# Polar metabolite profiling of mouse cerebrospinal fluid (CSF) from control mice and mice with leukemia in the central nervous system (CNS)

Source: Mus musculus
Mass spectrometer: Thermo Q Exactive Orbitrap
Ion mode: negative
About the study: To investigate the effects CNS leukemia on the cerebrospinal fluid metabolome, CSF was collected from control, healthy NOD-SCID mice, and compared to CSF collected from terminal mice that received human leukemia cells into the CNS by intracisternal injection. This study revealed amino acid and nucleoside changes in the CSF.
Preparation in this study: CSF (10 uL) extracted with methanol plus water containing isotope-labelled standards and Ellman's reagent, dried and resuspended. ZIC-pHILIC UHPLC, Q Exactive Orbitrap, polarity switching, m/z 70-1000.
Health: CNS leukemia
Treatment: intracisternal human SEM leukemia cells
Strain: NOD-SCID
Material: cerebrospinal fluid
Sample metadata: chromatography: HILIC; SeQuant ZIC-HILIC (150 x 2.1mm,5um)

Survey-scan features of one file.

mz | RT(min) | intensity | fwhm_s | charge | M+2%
371.029 | 8.48 | 1.0e6 | 17 | - | -
309.053 | 8.49 | 4.3e6 | 19 | - | -
276.041 | 8.49 | 2.7e6 | 5 | - | -
364.992 | 8.49 | 2.4e6 | 3 | - | -
371.010 | 8.49 | 2.4e6 | 4 | - | -
350.976 | 8.49 | 2.0e6 | 3 | - | -
214.956 | 8.49 | 1.9e6 | 17 | - | -
426.938 | 8.49 | 1.7e6 | 5 | - | -
316.991 | 8.49 | 1.6e6 | 7 | - | -
407.065 | 8.49 | 1.6e6 | 5 | - | -
163.015 | 8.49 | 1.6e6 | 27 | - | -
246.062 | 8.49 | 1.6e6 | 16 | - | -
351.003 | 8.49 | 1.5e6 | 12 | - | -
212.057 | 8.49 | 1.4e6 | 16 | - | -
558.998 | 8.49 | 1.3e6 | 5 | - | -
546.958 | 8.49 | 9.9e5 | 12 | - | -
273.073 | 8.49 | 8.7e5 | 5 | - | -
340.078 | 8.49 | 8.5e5 | 7 | - | -
467.086 | 8.49 | 8.3e5 | 5 | - | -
479.086 | 8.49 | 7.6e5 | 5 | - | -
261.073 | 8.49 | 6.9e5 | 5 | - | -
331.077 | 8.49 | 6.4e5 | 5 | - | -
277.944 | 8.49 | 5.1e5 | 5 | - | -
345.047 | 8.49 | 5.1e5 | 5 | - | -
417.069 | 8.49 | 4.9e5 | 5 | - | -
421.099 | 8.49 | 4.6e5 | 5 | - | -
288.073 | 8.49 | 4.2e5 | 5 | - | -
331.054 | 8.51 | 1.4e6 | 9 | 1 | -
134.988 | 8.52 | 4.3e6 | 6 | - | -
135.022 | 8.52 | 2.6e6 | 6 | - | -
135.045 | 8.52 | 1.4e6 | 10 | - | -
337.088 | 8.52 | 1.4e6 | 8 | - | -
391.001 | 8.52 | 1.1e6 | 13 | - | -
375.034 | 8.52 | 6.0e5 | 5 | - | -
258.062 | 8.52 | 5.0e5 | 5 | - | -
226.939 | 8.52 | 4.9e5 | 3 | - | -
457.070 | 8.52 | 4.2e5 | 6 | - | -
339.074 | 8.53 | 3.9e6 | 14 | - | -
338.078 | 8.53 | 1.0e6 | 12 | - | -
135.070 | 8.54 | 3.9e6 | 6 | - | -
163.034 | 8.54 | 3.4e6 | 10 | - | -
162.969 | 8.54 | 2.5e6 | 11 | - | -
216.954 | 8.54 | 2.3e6 | 11 | - | -
105.008 | 8.54 | 2.1e6 | 14 | - | -
103.007 | 8.54 | 2.1e6 | 11 | - | -
315.020 | 8.54 | 1.6e6 | 5 | - | -
215.068 | 8.54 | 1.6e6 | 11 | - | -
506.981 | 8.54 | 1.5e6 | 16 | - | -
343.034 | 8.54 | 1.5e6 | 10 | - | -
489.057 | 8.54 | 1.4e6 | 7 | 1 | -
351.055 | 8.54 | 1.3e6 | 8 | - | -
272.071 | 8.54 | 1.3e6 | 7 | - | -
455.117 | 8.54 | 1.2e6 | 5 | - | -
314.027 | 8.54 | 1.2e6 | 10 | - | -
367.100 | 8.54 | 9.7e5 | 10 | - | -
343.024 | 8.54 | 8.4e5 | 5 | - | -
398.095 | 8.54 | 6.6e5 | 5 | - | -
351.015 | 8.54 | 6.3e5 | 5 | - | -
365.014 | 8.54 | 5.8e5 | 5 | - | -
413.094 | 8.54 | 5.8e5 | 5 | - | -
357.096 | 8.54 | 5.0e5 | 5 | - | -
515.035 | 8.57 | 5.2e6 | 11 | 1 | -
167.045 | 8.57 | 4.0e6 | 11 | - | -
431.051 | 8.57 | 4.0e6 | 6 | 1 | -
353.019 | 8.57 | 2.1e6 | 8 | 1 | -
418.996 | 8.57 | 1.6e6 | 17 | - | -
301.078 | 8.57 | 1.5e6 | 5 | - | -
394.009 | 8.57 | 1.4e6 | 22 | 1 | -
361.078 | 8.57 | 1.4e6 | 10 | - | -
202.072 | 8.57 | 1.0e6 | 10 | - | -
339.064 | 8.57 | 9.4e5 | 19 | - | -
322.078 | 8.57 | 9.3e5 | 5 | - | -
292.087 | 8.57 | 8.9e5 | 10 | - | -
250.057 | 8.57 | 8.7e5 | 8 | - | -
135.246 | 8.57 | 8.7e5 | 8 | - | -
517.051 | 8.57 | 8.7e5 | 10 | - | -
367.090 | 8.57 | 6.6e5 | 5 | - | -
461.062 | 8.57 | 6.5e5 | 6 | - | -
287.041 | 8.57 | 6.2e5 | 5 | - | -
343.090 | 8.57 | 5.7e5 | 5 | - | -
596.067 | 8.57 | 5.5e5 | 5 | - | -
355.052 | 8.59 | 2.2e6 | 22 | - | -
325.024 | 8.59 | 1.9e6 | 7 | - | -
135.019 | 8.59 | 2.0e6 | 8 | - | -
279.069 | 8.59 | 1.8e6 | 13 | - | -
157.009 | 8.59 | 1.5e6 | 11 | - | -
135.016 | 8.59 | 1.5e6 | 10 | - | -
325.059 | 8.59 | 1.3e6 | 14 | - | -
238.049 | 8.59 | 8.2e5 | 6 | - | -
229.036 | 8.59 | 7.0e5 | 5 | - | -
345.068 | 8.59 | 5.8e5 | 5 | - | -
247.064 | 8.59 | 5.7e5 | 5 | - | -
326.073 | 8.59 | 5.5e5 | 10 | - | -
315.028 | 8.59 | 5.3e5 | 5 | - | -
274.057 | 8.59 | 5.0e5 | 5 | - | -
295.068 | 8.59 | 4.5e5 | 5 | - | -
296.016 | 8.59 | 4.4e5 | 5 | - | -
263.058 | 8.61 | 4.1e6 | 24 | - | -
371.010 | 8.61 | 1.1e6 | 5 | - | -
335.072 | 8.61 | 1.1e6 | 5 | - | -
302.052 | 8.61 | 7.5e5 | 20 | - | -
155.012 | 8.62 | 4.5e6 | 13 | - | -
197.808 | 8.62 | 2.7e6 | 5 | - | -
185.009 | 8.62 | 2.7e6 | 16 | - | -
163.080 | 8.62 | 2.4e6 | 17 | - | -
135.048 | 8.62 | 1.4e6 | 11 | - | -
189.041 | 8.62 | 1.3e6 | 6 | - | -
276.988 | 8.62 | 1.2e6 | 3 | - | -
249.042 | 8.62 | 1.1e6 | 10 | - | -
262.063 | 8.62 | 1.1e6 | 5 | - | -
347.063 | 8.62 | 1.1e6 | 8 | - | -
205.035 | 8.62 | 1.0e6 | 6 | - | -
343.052 | 8.62 | 1.0e6 | 10 | - | -
271.046 | 8.62 | 9.7e5 | 5 | - | -
503.071 | 8.62 | 6.5e5 | 10 | - | -
338.052 | 8.62 | 6.2e5 | 5 | - | -
253.047 | 8.62 | 5.9e5 | 6 | - | -
247.027 | 8.62 | 5.5e5 | 5 | - | -
371.020 | 8.62 | 5.3e5 | 5 | - | -
586.992 | 8.62 | 4.6e5 | 3 | - | -
275.054 | 8.62 | 4.4e5 | 3 | - | -
321.046 | 8.65 | 5.2e6 | 19 | - | -
316.068 | 8.65 | 3.8e6 | 10 | 1 | -
277.057 | 8.65 | 3.6e6 | 13 | - | -
307.067 | 8.65 | 2.3e6 | 27 | - | -
262.056 | 8.65 | 2.1e6 | 8 | - | -
192.052 | 8.65 | 1.6e6 | 8 | - | -
219.051 | 8.65 | 1.5e6 | 8 | - | -
495.080 | 8.65 | 1.4e6 | 8 | - | -
351.094 | 8.65 | 1.4e6 | 12 | - | -
113.024 | 8.65 | 1.4e6 | 8 | - | -
317.052 | 8.65 | 1.2e6 | 5 | - | -
315.036 | 8.65 | 1.1e6 | 7 | - | -
249.062 | 8.65 | 1.0e6 | 10 | - | -
531.066 | 8.65 | 9.6e5 | 6 | - | -
315.094 | 8.65 | 9.5e5 | 6 | - | -
232.046 | 8.65 | 8.7e5 | 6 | - | -
354.068 | 8.65 | 8.7e5 | 10 | - | -
286.057 | 8.65 | 7.2e5 | 8 | - | -
346.079 | 8.65 | 7.2e5 | 6 | - | -
363.094 | 8.65 | 6.9e5 | 5 | - | -
460.019 | 8.65 | 6.8e5 | 3 | - | -
229.959 | 8.65 | 6.6e5 | 5 | - | -
253.057 | 8.65 | 6.5e5 | 8 | - | -
255.028 | 8.65 | 6.4e5 | 8 | - | -
466.088 | 8.65 | 5.9e5 | 5 | - | -
290.057 | 8.65 | 5.7e5 | 8 | - | -
276.073 | 8.65 | 5.4e5 | 5 | - | -
493.065 | 8.65 | 5.1e5 | 5 | - | -
304.049 | 8.65 | 5.1e5 | 3 | - | -
463.109 | 8.65 | 4.7e5 | 5 | - | -
331.067 | 8.67 | 1.4e6 | 11 | - | -
191.039 | 8.67 | 3.2e6 | 14 | - | -
277.038 | 8.67 | 1.4e6 | 7 | - | -
189.052 | 8.67 | 1.1e6 | 11 | - | -
322.087 | 8.67 | 9.0e5 | 10 | - | -
387.058 | 8.67 | 8.9e5 | 11 | - | -
514.050 | 8.67 | 8.7e5 | 6 | - | -
241.036 | 8.67 | 8.1e5 | 11 | - | -
91.700 | 8.67 | 7.7e5 | 16 | - | -
229.036 | 8.67 | 7.1e5 | 5 | - | -
230.067 | 8.67 | 6.8e5 | 8 | - | -
332.044 | 8.67 | 6.6e5 | 8 | - | -
425.075 | 8.67 | 6.3e5 | 11 | - | -
411.080 | 8.67 | 6.1e5 | 3 | - | -
348.056 | 8.67 | 6.1e5 | 10 | - | -
377.054 | 8.67 | 6.0e5 | 5 | - | -
397.080 | 8.67 | 6.0e5 | 5 | - | -
248.078 | 8.67 | 5.5e5 | 5 | - | -
258.062 | 8.67 | 4.9e5 | 5 | - | -
290.088 | 8.67 | 4.8e5 | 5 | - | -
310.086 | 8.67 | 4.8e5 | 5 | - | -
378.049 | 8.67 | 4.8e5 | 5 | - | -
357.095 | 8.67 | 4.7e5 | 5 | - | -
351.074 | 8.70 | 4.2e6 | 9 | - | -
311.062 | 8.70 | 4.2e6 | 6 | 1 | -
160.025 | 8.70 | 3.7e6 | 19 | - | -
323.079 | 8.70 | 3.6e6 | 7 | 1 | -
229.977 | 8.70 | 3.5e6 | 22 | - | -
409.080 | 8.70 | 2.5e6 | 8 | - | -
362.054 | 8.70 | 2.4e6 | 10 | - | -
179.056 | 8.70 | 1.9e6 | 10 | - | -
334.058 | 8.70 | 1.5e6 | 7 | - | -
380.073 | 8.70 | 1.4e6 | 9 | - | -
469.030 | 8.70 | 1.4e6 | 6 | - | -
467.086 | 8.70 | 1.2e6 | 10 | - | -
497.024 | 8.70 | 1.2e6 | 6 | - | -
318.036 | 8.70 | 1.2e6 | 8 | - | -
497.096 | 8.70 | 1.1e6 | 5 | - | -
363.057 | 8.70 | 1.1e6 | 5 | - | -
361.058 | 8.70 | 1.0e6 | 6 | - | -
423.024 | 8.70 | 8.7e5 | 5 | - | -
350.054 | 8.70 | 8.5e5 | 5 | - | -
441.035 | 8.70 | 7.5e5 | 6 | - | -
408.083 | 8.70 | 7.1e5 | 6 | - | -
376.061 | 8.70 | 6.6e5 | 11 | - | -
525.091 | 8.70 | 6.4e5 | 3 | - | -
364.070 | 8.70 | 6.4e5 | 8 | - | -
376.051 | 8.70 | 6.4e5 | 6 | - | -
261.073 | 8.70 | 6.2e5 | 10 | - | -
319.031 | 8.70 | 5.7e5 | 3 | - | -
321.027 | 8.70 | 5.6e5 | 5 | - | -
304.068 | 8.70 | 5.6e5 | 5 | - | -
417.069 | 8.70 | 5.2e5 | 5 | - | -
331.029 | 8.70 | 4.8e5 | 5 | - | -
295.067 | 8.70 | 4.7e5 | 5 | - | -
331.047 | 8.70 | 4.6e5 | 5 | - | -
481.102 | 8.70 | 4.5e5 | 10 | - | -
88.040 | 8.73 | 4.1e6 | 35 | - | -
375.999 | 8.73 | 2.3e6 | 10 | 1 | -
381.068 | 8.73 | 1.9e6 | 5 | - | -
148.022 | 8.73 | 1.8e6 | 16 | - | -
193.036 | 8.73 | 1.6e6 | 8 | - | -
288.041 | 8.73 | 1.5e6 | 8 | - | -
319.068 | 8.73 | 1.5e6 | 27 | - | -
350.079 | 8.73 | 1.4e6 | 6 | - | -
369.047 | 8.73 | 9.9e5 | 5 | - | -
359.062 | 8.73 | 8.5e5 | 13 | - | -
305.016 | 8.73 | 8.2e5 | 6 | - | -
434.076 | 8.73 | 8.2e5 | 8 | - | -
419.064 | 8.73 | 7.7e5 | 11 | - | -
451.091 | 8.73 | 5.7e5 | 6 | - | -
353.090 | 8.73 | 5.6e5 | 6 | - | -
223.046 | 8.73 | 5.5e5 | 3 | - | -
287.030 | 8.73 | 4.8e5 | 8 | - | -
360.038 | 8.73 | 4.6e5 | 8 | - | -
217.036 | 8.75 | 5.1e6 | 17 | - | -
406.069 | 8.75 | 3.9e6 | 8 | - | -
378.073 | 8.75 | 2.9e6 | 9 | - | -
144.007 | 8.75 | 1.7e6 | 11 | - | -
316.037 | 8.75 | 1.5e6 | 7 | - | -
391.069 | 8.75 | 1.1e6 | 10 | - | -
273.073 | 8.75 | 9.8e5 | 6 | - | -
299.022 | 8.75 | 8.8e5 | 5 | - | -
265.057 | 8.75 | 8.6e5 | 6 | - | -
345.047 | 8.75 | 7.9e5 | 11 | - | -
322.049 | 8.75 | 7.8e5 | 14 | - | -
409.068 | 8.75 | 7.4e5 | 5 | - | -
507.081 | 8.75 | 7.4e5 | 5 | - | -
381.049 | 8.75 | 7.3e5 | 5 | - | -
392.064 | 8.75 | 6.2e5 | 11 | - | -
471.100 | 8.75 | 5.9e5 | 6 | - | -
352.079 | 8.75 | 5.9e5 | 5 | - | -
463.090 | 8.75 | 5.7e5 | 5 | - | -
491.085 | 8.75 | 5.5e5 | 6 | - | -
373.079 | 8.75 | 5.5e5 | 5 | - | -
244.046 | 8.75 | 5.3e5 | 5 | - | -
382.073 | 8.75 | 4.1e5 | 3 | - | -
389.054 | 8.77 | 1.6e6 | 8 | - | -
345.028 | 8.78 | 4.9e6 | 7 | - | -
434.063 | 8.78 | 3.0e6 | 6 | - | -
333.064 | 8.78 | 2.1e6 | 10 | 1 | -
408.068 | 8.78 | 1.9e6 | 8 | - | -
479.085 | 8.78 | 1.5e6 | 8 | 1 | -
390.049 | 8.78 | 1.0e6 | 8 | - | -
255.015 | 8.78 | 1.0e6 | 17 | - | -
344.032 | 8.78 | 8.8e5 | 8 | - | -
523.075 | 8.78 | 7.6e5 | 10 | - | -
393.049 | 8.78 | 6.6e5 | 3 | - | -
247.994 | 8.78 | 6.1e5 | 5 | - | -
483.100 | 8.78 | 5.0e5 | 5 | - | -
333.083 | 8.78 | 4.5e5 | 5 | - | -
485.078 | 8.80 | 9.3e5 | 11 | - | -
427.074 | 8.81 | 3.0e6 | 9 | - | -
155.018 | 8.81 | 2.0e6 | 21 | - | -
72.943 | 8.81 | 1.3e6 | 19 | - | -
423.078 | 8.81 | 1.2e6 | 10 | - | -
70.946 | 8.81 | 9.1e5 | 11 | - | -
118.015 | 8.81 | 8.5e5 | 8 | - | -
339.057 | 8.81 | 5.8e5 | 5 | - | -
229.959 | 8.81 | 5.3e5 | 5 | - | -
185.004 | 8.83 | 4.7e6 | 25 | - | -
145.024 | 8.83 | 4.2e6 | 13 | - | -
118.051 | 8.83 | 3.8e6 | 22 | - | -
116.007 | 8.83 | 3.7e6 | 14 | - | -
218.033 | 8.83 | 2.0e6 | 5 | - | -
154.993 | 8.83 | 1.8e6 | 29 | - | -
188.057 | 8.83 | 1.4e6 | 6 | - | -
172.025 | 8.83 | 1.2e6 | 21 | - | -
222.992 | 8.83 | 1.1e6 | 8 | - | -
420.060 | 8.83 | 9.6e5 | 5 | 1 | 13
178.975 | 8.83 | 9.4e5 | 8 | - | -
275.013 | 8.83 | 9.0e5 | 5 | - | -
493.065 | 8.83 | 8.9e5 | 6 | - | -
428.077 | 8.83 | 8.1e5 | 8 | - | -
422.005 | 8.83 | 7.9e5 | 13 | - | -
236.078 | 8.83 | 6.1e5 | 5 | - | -
406.993 | 8.83 | 4.7e5 | 5 | - | -
346.031 | 8.83 | 4.2e5 | 8 | - | -
431.064 | 8.85 | 5.0e5 | 10 | - | -
201.041 | 8.86 | 3.9e6 | 10 | - | -
214.997 | 8.86 | 3.3e6 | 11 | - | -
220.046 | 8.86 | 3.2e6 | 8 | - | -
378.037 | 8.86 | 2.3e6 | 6 | - | -
333.028 | 8.86 | 1.9e6 | 9 | - | -
355.052 | 8.86 | 1.9e6 | 7 | - | -
500.126 | 8.86 | 1.8e6 | 8 | 1 | -
132.868 | 8.86 | 1.6e6 | 11 | - | -
423.060 | 8.86 | 1.2e6 | 11 | - | -
112.988 | 8.86 | 1.0e6 | 6 | - | -
439.074 | 8.86 | 9.2e5 | 11 | - | -
123.062 | 8.86 | 8.6e5 | 6 | - | -
403.053 | 8.86 | 7.6e5 | 34 | - | -
199.019 | 8.86 | 7.2e5 | 11 | - | -
483.099 | 8.86 | 5.9e5 | 5 | - | -
235.010 | 8.86 | 5.7e5 | 5 | - | -
362.025 | 8.86 | 5.7e5 | 5 | - | -
456.100 | 8.86 | 5.0e5 | 5 | - | -
244.046 | 8.86 | 5.0e5 | 5 | - | -
306.036 | 8.86 | 4.5e5 | 5 | - | -
295.056 | 8.86 | 4.3e5 | 5 | - | -
289.020 | 8.86 | 4.1e5 | 5 | - | -
88.988 | 8.88 | 4.4e6 | 124 | - | -
144.969 | 8.88 | 3.9e6 | 8 | - | -
196.025 | 8.88 | 2.9e6 | 13 | - | -
197.022 | 8.88 | 2.3e6 | 22 | - | -
275.041 | 8.88 | 2.2e6 | 14 | - | -
130.062 | 8.88 | 1.6e6 | 14 | - | -
283.023 | 8.88 | 1.5e6 | 11 | - | -
515.089 | 8.88 | 1.2e6 | 8 | 1 | -
216.994 | 8.88 | 1.1e6 | 6 | - | -
374.074 | 8.88 | 7.0e5 | 8 | - | -
318.052 | 8.88 | 6.3e5 | 5 | - | -
226.996 | 8.88 | 6.2e5 | 5 | - | -
308.034 | 8.88 | 5.6e5 | 8 | - | -
412.074 | 8.88 | 5.0e5 | 6 | - | -
255.028 | 8.88 | 4.9e5 | 3 | - | -
477.070 | 8.88 | 4.8e5 | 11 | - | -
283.057 | 8.88 | 4.0e5 | 3 | - | -
360.027 | 8.90 | 5.9e5 | 7 | - | -
323.043 | 8.91 | 4.4e6 | 6 | 1 | -
409.080 | 8.91 | 3.8e6 | 7 | 1 | -
84.009 | 8.91 | 2.6e6 | 19 | - | -
361.023 | 8.91 | 2.4e6 | 6 | - | -
423.090 | 8.91 | 2.2e6 | 8 | 1 | -
350.042 | 8.91 | 1.6e6 | 7 | - | -
155.035 | 8.91 | 1.4e6 | 29 | - | -
184.025 | 8.91 | 1.2e6 | 11 | - | -
367.033 | 8.91 | 1.0e6 | 21 | - | -
395.084 | 8.91 | 1.0e6 | 21 | - | -
394.081 | 8.91 | 9.1e5 | 5 | - | -
322.047 | 8.91 | 8.6e5 | 7 | - | -
184.010 | 8.91 | 7.6e5 | 6 | - | -
276.073 | 8.91 | 7.5e5 | 17 | - | -
395.064 | 8.91 | 7.2e5 | 6 | - | -
421.080 | 8.91 | 6.8e5 | 5 | - | -
408.084 | 8.91 | 6.8e5 | 24 | - | -
349.023 | 8.91 | 6.6e5 | 5 | - | -
72.993 | 8.91 | 6.2e5 | 6 | - | -
226.013 | 8.91 | 6.0e5 | 5 | - | -
202.036 | 8.91 | 5.9e5 | 6 | - | -
287.030 | 8.91 | 5.3e5 | 5 | - | -
250.057 | 8.91 | 4.7e5 | 5 | - | -
376.089 | 8.91 | 4.6e5 | 5 | - | -
354.076 | 8.91 | 4.2e5 | 5 | - | -
437.094 | 8.91 | 4.2e5 | 6 | - | -
298.058 | 8.91 | 4.0e5 | 8 | - | -
426.938 | 8.94 | 4.7e6 | 5 | - | -
350.975 | 8.94 | 4.3e6 | 5 | - | -
197.808 | 8.94 | 3.8e6 | 6 | - | -
162.013 | 8.94 | 3.2e6 | 17 | - | -
195.811 | 8.94 | 2.6e6 | 6 | - | -
305.033 | 8.94 | 2.3e6 | 8 | - | -
199.805 | 8.94 | 2.0e6 | 8 | - | -
362.993 | 8.94 | 1.5e6 | 4 | - | -
465.070 | 8.94 | 1.3e6 | 5 | - | -
160.842 | 8.94 | 1.3e6 | 8 | - | -
275.013 | 8.94 | 1.1e6 | 3 | - | -
232.066 | 8.94 | 9.6e5 | 10 | - | -
371.020 | 8.94 | 8.2e5 | 6 | - | -
134.988 | 8.94 | 8.1e5 | 17 | - | -
229.959 | 8.94 | 7.6e5 | 5 | - | -
449.075 | 8.94 | 7.1e5 | 5 | - | -
352.972 | 8.94 | 6.5e5 | 5 | - | -
118.015 | 8.94 | 5.6e5 | 11 | - | -
357.094 | 8.94 | 5.4e5 | 10 | - | -
344.008 | 8.94 | 5.1e5 | 11 | - | -
323.982 | 8.94 | 4.7e5 | 3 | - | -
346.080 | 8.94 | 4.7e5 | 3 | - | -
378.049 | 8.94 | 4.5e5 | 3 | - | -
381.049 | 8.94 | 4.2e5 | 5 | - | -
285.038 | 8.94 | 4.2e5 | 3 | - | -
350.053 | 8.94 | 4.0e5 | 5 | - | -
375.058 | 8.96 | 5.1e6 | 29 | 1 | -
307.031 | 8.96 | 4.9e6 | 12 | - | -
357.068 | 8.96 | 4.4e6 | 9 | - | -
354.057 | 8.96 | 4.2e6 | 15 | - | -
168.013 | 8.96 | 2.5e6 | 13 | - | -
341.037 | 8.96 | 2.1e6 | 6 | - | -
329.073 | 8.96 | 2.0e6 | 12 | - | -
439.149 | 8.96 | 1.8e6 | 10 | - | -
359.048 | 8.96 | 1.4e6 | 11 | - | -
222.999 | 8.96 | 1.4e6 | 12 | - | -
429.090 | 8.96 | 1.1e6 | 15 | - | -
188.020 | 8.96 | 1.1e6 | 10 | - | -
397.111 | 8.96 | 1.1e6 | 6 | - | -
118.999 | 8.96 | 9.0e5 | 8 | - | -
343.052 | 8.96 | 8.3e5 | 16 | - | -
403.089 | 8.96 | 8.2e5 | 11 | - | -
236.078 | 8.96 | 8.0e5 | 11 | - | -
